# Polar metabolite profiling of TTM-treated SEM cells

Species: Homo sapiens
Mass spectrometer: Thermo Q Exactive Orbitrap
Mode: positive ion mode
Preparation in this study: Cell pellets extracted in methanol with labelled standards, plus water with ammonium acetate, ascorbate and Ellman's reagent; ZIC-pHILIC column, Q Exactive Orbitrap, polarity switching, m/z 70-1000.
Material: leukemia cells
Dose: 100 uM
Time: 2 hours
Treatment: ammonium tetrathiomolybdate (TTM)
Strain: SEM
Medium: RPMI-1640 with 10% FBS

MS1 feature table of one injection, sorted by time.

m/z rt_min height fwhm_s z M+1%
870.704 18.52 2.7e5 21 - -
317.916 18.52 2.6e5 17 - -
249.966 18.52 2.5e5 24 - -
296.052 18.52 2.2e5 21 - -
616.816 18.52 2.1e5 21 - -
135.102 18.52 2.1e5 528 - -
128.976 18.52 1.9e5 5 - -
624.331 18.52 1.7e5 8 - -
75.201 18.52 1.6e5 21 - -
70.754 18.52 1.6e5 7 - -
147.169 18.52 1.6e5 10 - -
833.788 18.53 8.0e5 14 - -
667.794 18.53 6.6e5 7 - -
274.926 18.53 6.5e5 24 - -
866.762 18.53 6.0e5 16 - -
623.830 18.53 5.8e5 20 - -
104.009 18.53 5.3e5 21 - -
170.951 18.53 5.2e5 22 - -
855.768 18.53 4.9e5 11 - -
425.288 18.53 4.8e5 17 - -
677.816 18.53 4.2e5 15 - -
466.843 18.53 4.0e5 17 - -
758.821 18.53 3.9e5 18 - -
824.768 18.53 3.4e5 20 - -
477.848 18.53 3.4e5 17 - -
865.287 18.53 3.1e5 11 - -
128.966 18.53 3.1e5 7 - -
128.939 18.53 3.0e5 16 - -
157.084 18.53 3.0e5 22 - -
888.743 18.53 2.7e5 13 1 82
854.297 18.53 2.6e5 14 - -
959.759 18.53 2.6e5 22 - -
213.147 18.53 2.3e5 28 - -
104.993 18.53 1.9e5 18 - -
689.775 18.53 1.9e5 26 - -
926.786 18.53 1.3e5 14 - -
286.929 18.53 1.2e5 15 - -
73.197 18.53 1.2e5 18 - -
846.748 18.53 1.1e5 15 - -
129.155 18.53 1.1e5 7 - -
